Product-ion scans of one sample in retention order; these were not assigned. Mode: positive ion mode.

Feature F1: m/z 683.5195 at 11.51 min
STRONG (>33%): 681.405, 680.449, 643.306, 613.331, 555.547, 448.808, 369.271, 355.077, 354.373, 311.310, 226.952, 217.081, 216.914, 122.100

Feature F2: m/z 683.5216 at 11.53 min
STRONG (>33%): 614.358, 613.349, 297.283, 226.954
MEDIUM (8-33%): 612.953, 598.325, 565.289, 517.189, 430.920, 423.315, 388.851, 283.120, 265.013, 158.967

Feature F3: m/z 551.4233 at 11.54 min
STRONG (>33%): 549.853, 549.339, 548.696, 548.581, 489.325, 483.333, 482.283, 481.262, 376.213, 313.180, 287.143, 273.098, 226.946, 163.126

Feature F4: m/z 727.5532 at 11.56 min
STRONG (>33%): 686.441, 657.363, 469.798, 420.821, 388.855, 385.182, 252.883, 249.908, 226.952, 196.106, 141.054, 122.095
MEDIUM (8-33%): 134.999, 127.147

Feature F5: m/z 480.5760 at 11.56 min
STRONG (>33%): 478.364, 477.275, 447.392, 442.305, 441.294, 284.297, 258.273, 256.264, 166.103
MEDIUM (8-33%): 462.519, 226.951, 226.244, 188.105, 149.027

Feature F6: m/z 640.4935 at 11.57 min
STRONG (>33%): 638.590, 498.900, 284.267, 283.264, 265.969, 257.046, 246.103, 226.951, 203.987, 143.061, 128.955
MEDIUM (8-33%): 425.246, 360.248, 253.060

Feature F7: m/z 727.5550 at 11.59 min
STRONG (>33%): 724.589, 687.438, 686.434, 685.428, 631.929, 488.792, 469.923, 420.891, 375.257, 354.155, 279.088, 257.122, 226.950, 184.890

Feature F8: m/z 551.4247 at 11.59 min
STRONG (>33%): 551.420, 548.575, 548.406, 481.259, 316.982, 265.967
MEDIUM (8-33%): 485.003, 453.342, 303.143, 271.286, 216.108, 177.116, 155.064, 133.085

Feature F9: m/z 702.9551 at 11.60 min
STRONG (>33%): 498.902, 430.914, 226.950
MEDIUM (8-33%): 701.410, 699.488, 646.387, 592.388, 591.383, 566.890, 431.928, 362.926, 294.938, 265.962, 158.964

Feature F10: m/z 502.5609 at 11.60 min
STRONG (>33%): 438.712, 438.234, 437.236, 419.907, 300.975, 228.955, 227.956, 226.951, 219.143
MEDIUM (8-33%): 459.285, 388.862, 359.202, 295.190, 293.152

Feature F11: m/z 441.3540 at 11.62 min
STRONG (>33%): 439.245, 438.497, 438.464, 438.238, 372.163, 371.154, 359.180, 298.158, 289.074, 252.880, 199.099, 191.086, 185.069, 176.116

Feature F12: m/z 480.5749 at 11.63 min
STRONG (>33%): 477.163, 442.302, 441.297, 352.815, 312.330, 257.262, 256.261, 228.228
MEDIUM (8-33%): 478.327, 425.266, 411.133, 269.254, 244.937, 122.095

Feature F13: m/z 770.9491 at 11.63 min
STRONG (>33%): 566.888, 430.910, 362.925, 226.952
MEDIUM (8-33%): 769.420, 750.169, 634.870, 498.902, 441.298, 431.913, 294.934, 227.014, 222.209, 158.965

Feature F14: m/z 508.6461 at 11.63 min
STRONG (>33%): 506.433, 481.529, 469.340, 441.302, 421.196, 372.163, 355.140, 325.057, 302.985, 295.111, 278.286, 245.136, 200.061, 171.063

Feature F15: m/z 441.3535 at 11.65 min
STRONG (>33%): 441.354, 439.502, 439.464, 439.261, 438.792, 438.471, 438.233, 406.750, 399.212, 317.148, 315.159, 302.989, 209.236, 199.066

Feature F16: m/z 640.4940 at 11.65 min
STRONG (>33%): 638.363, 637.901, 573.342, 569.316, 557.288, 555.486, 553.326, 470.928, 359.187, 311.289, 242.929, 226.953, 162.129, 156.071

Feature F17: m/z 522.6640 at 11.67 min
STRONG (>33%): 480.512
MEDIUM (8-33%): 520.407, 519.374, 519.332, 487.790, 481.517, 456.849, 455.313, 388.856, 299.363, 287.139, 271.320, 270.314, 184.895

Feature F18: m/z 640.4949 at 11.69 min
STRONG (>33%): 638.613, 637.365, 556.316, 447.896, 438.969, 369.087, 352.378, 286.314, 283.266, 233.981, 227.131, 226.956, 184.890, 158.966

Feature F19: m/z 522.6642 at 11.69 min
STRONG (>33%): 481.518, 480.513
MEDIUM (8-33%): 520.793, 520.599, 519.400, 519.299, 503.301, 457.853, 455.269, 441.302, 329.139, 271.315, 270.314, 242.281

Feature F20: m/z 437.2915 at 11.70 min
STRONG (>33%): 435.288, 435.243, 434.289, 434.259, 423.937, 371.158, 361.272, 321.869, 320.866, 303.120, 301.218, 262.099, 243.938, 158.958

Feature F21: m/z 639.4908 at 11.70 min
STRONG (>33%): 637.558, 637.453, 635.671, 628.875, 570.310, 507.141, 467.299, 401.940, 355.339, 226.951, 165.014, 158.964, 156.079, 132.988

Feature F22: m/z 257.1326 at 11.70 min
STRONG (>33%): 239.138, 219.129, 213.146, 192.072, 187.952, 172.012, 171.089, 136.109

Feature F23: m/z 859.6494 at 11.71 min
STRONG (>33%): 855.854, 547.447, 495.567, 494.561, 445.264, 441.304, 430.913, 385.210, 382.414, 379.916, 243.935, 241.013, 226.949, 158.962

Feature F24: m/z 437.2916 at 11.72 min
STRONG (>33%): 437.295, 435.291, 435.176, 434.283, 417.337, 398.135, 371.162, 315.158, 299.162, 232.976, 226.943, 165.068
MEDIUM (8-33%): 434.333, 421.335

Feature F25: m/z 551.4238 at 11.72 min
STRONG (>33%): 549.341, 481.264
MEDIUM (8-33%): 548.369, 504.303, 464.521, 437.483, 395.004, 344.270, 295.138, 294.940, 288.949, 263.195, 257.259, 136.116

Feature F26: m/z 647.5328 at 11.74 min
STRONG (>33%): 645.497, 645.381, 644.349, 611.411, 589.430, 535.322, 480.272, 423.197, 306.159, 296.090, 242.898, 211.065, 173.094, 120.989

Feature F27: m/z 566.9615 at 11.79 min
STRONG (>33%): 430.912, 362.926, 294.939, 226.952, 158.965
MEDIUM (8-33%): 565.362, 508.333, 475.907, 434.960, 431.916, 334.209, 286.320, 282.320, 256.966

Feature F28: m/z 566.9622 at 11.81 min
STRONG (>33%): 430.911, 362.926, 294.940, 226.951, 158.964
MEDIUM (8-33%): 565.362, 565.333, 529.328, 522.556, 458.941, 401.944, 282.312, 227.953, 227.257

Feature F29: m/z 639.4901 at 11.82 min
STRONG (>33%): 569.321, 311.292, 226.950
MEDIUM (8-33%): 639.481, 591.296, 566.903, 469.935, 436.884, 407.083, 336.921, 300.993, 282.317, 243.944, 158.958

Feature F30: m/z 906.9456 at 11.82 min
STRONG (>33%): 226.951
MEDIUM (8-33%): 904.565, 772.857, 770.854, 702.864, 635.875, 634.879, 494.569, 430.915, 362.922, 311.298, 294.940, 265.959, 158.962

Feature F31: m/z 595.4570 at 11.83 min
STRONG (>33%): 593.641, 592.633, 526.292, 525.285, 482.516, 446.281, 391.910, 362.924, 345.216, 322.347, 296.326, 272.155, 254.293, 226.952

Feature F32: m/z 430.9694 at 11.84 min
STRONG (>33%): 226.951
MEDIUM (8-33%): 429.316, 158.962
WEAK (<8%): 429.247, 429.215, 429.162, 363.929, 311.292, 287.136, 227.954, 224.926, 159.976, 149.025, 90.981

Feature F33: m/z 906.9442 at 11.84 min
STRONG (>33%): 362.924, 226.951
MEDIUM (8-33%): 903.568, 771.852, 770.859, 702.858, 634.876, 566.888, 521.254, 498.903, 494.565, 448.896, 294.934, 158.963

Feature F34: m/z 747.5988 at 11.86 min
STRONG (>33%): 745.531, 745.432, 744.829, 744.535, 687.477, 575.355, 362.919, 269.105, 252.091, 251.091, 233.079, 223.093, 173.139, 158.970

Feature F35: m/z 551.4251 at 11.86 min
STRONG (>33%): 549.326, 548.575, 512.822, 509.312, 482.260, 481.525, 481.260, 453.295, 329.247, 298.165, 271.158, 269.306, 179.123, 158.969

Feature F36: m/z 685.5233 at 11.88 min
STRONG (>33%): 683.434
MEDIUM (8-33%): 617.860, 566.901, 391.229, 355.062, 226.950, 158.960, 129.991
WEAK (<8%): 568.321, 473.129, 329.139, 244.952, 151.153, 150.130

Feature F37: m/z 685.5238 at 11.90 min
STRONG (>33%): 683.433
MEDIUM (8-33%): 641.455, 614.354, 497.281, 265.965, 226.950
WEAK (<8%): 682.805, 682.409, 619.524, 576.363, 373.220, 362.928, 315.164, 281.062

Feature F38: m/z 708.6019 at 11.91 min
STRONG (>33%): 664.455, 663.452, 551.329, 495.265
MEDIUM (8-33%): 665.463, 609.398, 608.389, 607.395, 552.331, 497.272, 496.267, 439.204, 327.088, 226.952

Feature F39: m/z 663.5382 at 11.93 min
STRONG (>33%): 495.265, 439.203, 362.926
MEDIUM (8-33%): 661.459, 609.402, 608.391, 607.390, 551.317, 496.269, 440.205, 430.914, 383.141, 253.868, 158.967

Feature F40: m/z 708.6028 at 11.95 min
STRONG (>33%): 664.457, 663.451, 551.327, 496.269, 495.266
MEDIUM (8-33%): 607.390, 552.334, 439.204
WEAK (<8%): 665.458, 608.394, 553.333, 497.271, 440.207, 383.138

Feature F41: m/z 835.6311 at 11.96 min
STRONG (>33%): 226.951, 173.078
MEDIUM (8-33%): 702.869, 685.429, 566.887, 498.892, 430.921, 362.925
WEAK (<8%): 833.648, 770.844, 175.121, 174.120, 174.079, 158.964

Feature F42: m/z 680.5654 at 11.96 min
STRONG (>33%): 664.458, 663.454, 496.268, 495.265
MEDIUM (8-33%): 678.476, 665.457, 552.329, 551.326, 497.267, 439.203, 383.140
WEAK (<8%): 607.390, 440.203, 226.949

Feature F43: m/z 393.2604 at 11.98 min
STRONG (>33%): 391.363, 391.198, 313.143, 303.072, 287.197, 256.966, 254.981, 226.952, 186.885, 167.030, 160.077, 158.963, 120.984

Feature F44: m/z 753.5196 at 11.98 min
STRONG (>33%): 686.437, 685.438
MEDIUM (8-33%): 751.535, 687.446, 226.951, 94.064
WEAK (<8%): 751.484, 687.548, 683.428, 624.851, 496.274, 419.762, 419.247, 235.023

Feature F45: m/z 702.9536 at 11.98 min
STRONG (>33%): 701.411, 663.453, 551.329, 495.267, 439.203, 430.915, 226.952, 158.963
MEDIUM (8-33%): 633.566, 607.396, 498.896, 496.268, 362.925, 227.960

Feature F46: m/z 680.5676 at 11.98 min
STRONG (>33%): 664.456, 663.454, 551.327, 495.266
MEDIUM (8-33%): 665.466, 613.342, 607.388, 552.330, 496.269, 439.203
WEAK (<8%): 677.420, 497.263, 440.206, 226.950

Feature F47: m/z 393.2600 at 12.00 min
STRONG (>33%): 391.191, 391.135, 390.092, 325.054, 321.205, 256.950, 243.935, 237.142, 232.013, 226.952, 189.084, 172.112, 158.969, 107.966

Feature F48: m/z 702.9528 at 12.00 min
STRONG (>33%): 701.409, 663.456, 551.331, 498.902, 495.264, 439.200, 430.913, 226.952
MEDIUM (8-33%): 698.985, 607.385, 383.143, 362.927, 294.942, 158.963

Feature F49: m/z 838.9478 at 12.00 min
STRONG (>33%): 226.951, 173.078
MEDIUM (8-33%): 771.492, 702.866, 686.460, 634.873, 567.892, 566.886, 430.911, 362.922, 294.934, 176.144, 174.083, 158.963

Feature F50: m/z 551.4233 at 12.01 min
STRONG (>33%): 549.351, 548.576, 533.458, 519.305, 481.254, 480.700, 464.555, 356.387, 243.942, 209.043, 189.043, 158.970, 156.069, 130.158

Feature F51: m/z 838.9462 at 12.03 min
STRONG (>33%): 226.951, 173.078
MEDIUM (8-33%): 771.477, 702.865, 685.443, 634.880, 585.456, 566.890, 430.911, 362.928, 294.938, 227.952, 176.141, 174.083

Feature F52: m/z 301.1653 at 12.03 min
STRONG (>33%): 299.221, 283.175, 243.124, 216.919, 213.163, 177.118, 173.047, 166.033, 165.010, 163.009
MEDIUM (8-33%): 299.182

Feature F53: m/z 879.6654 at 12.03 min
STRONG (>33%): 217.103
MEDIUM (8-33%): 226.951, 218.107
WEAK (<8%): 877.686, 876.646, 447.897, 441.305, 336.934, 265.967, 219.104, 215.086, 213.082, 158.967, 45.929

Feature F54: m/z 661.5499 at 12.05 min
STRONG (>33%): 658.499, 495.266, 439.200, 225.073, 207.067
MEDIUM (8-33%): 658.374, 551.351, 550.337, 549.339, 496.273, 489.316, 437.215, 377.195, 179.070

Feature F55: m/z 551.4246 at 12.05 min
STRONG (>33%): 548.564, 544.369, 482.818, 482.259, 481.272, 435.210, 400.342, 277.132, 268.301, 255.288, 254.287, 228.092, 162.975, 130.000

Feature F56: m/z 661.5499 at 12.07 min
STRONG (>33%): 659.499, 658.501, 601.442, 549.338, 495.271, 489.321, 437.218, 377.189, 226.950, 226.086, 225.073, 207.065
MEDIUM (8-33%): 602.444, 243.081

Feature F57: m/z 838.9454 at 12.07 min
STRONG (>33%): 702.867, 566.890, 226.950
MEDIUM (8-33%): 771.475, 635.883, 634.883, 430.915, 362.925, 346.159, 291.195, 265.962, 176.140, 173.077, 158.964

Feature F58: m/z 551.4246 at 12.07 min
STRONG (>33%): 549.551, 517.323, 503.240, 485.813, 485.304, 482.267, 481.257, 429.359, 408.731, 268.302, 226.954, 197.972, 195.065, 108.075

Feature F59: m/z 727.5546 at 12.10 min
STRONG (>33%): 686.435, 685.433
MEDIUM (8-33%): 725.647, 663.457, 662.466, 661.460, 660.974, 601.438, 522.865, 337.133, 336.852, 297.286, 226.948
WEAK (<8%): 437.217

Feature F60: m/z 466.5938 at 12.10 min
STRONG (>33%): 464.315, 463.783, 463.283, 265.963, 226.950
MEDIUM (8-33%): 316.315, 266.009, 242.279, 227.948, 198.992, 177.009, 172.119, 125.106, 116.052

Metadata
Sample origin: Cyanobacteria
Mass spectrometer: maXis
Preparation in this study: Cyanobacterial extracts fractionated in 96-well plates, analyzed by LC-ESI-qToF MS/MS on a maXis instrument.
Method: LC-ESI-qToF MS/MS, maXis
Dataset: Cyanobacteria
Accession: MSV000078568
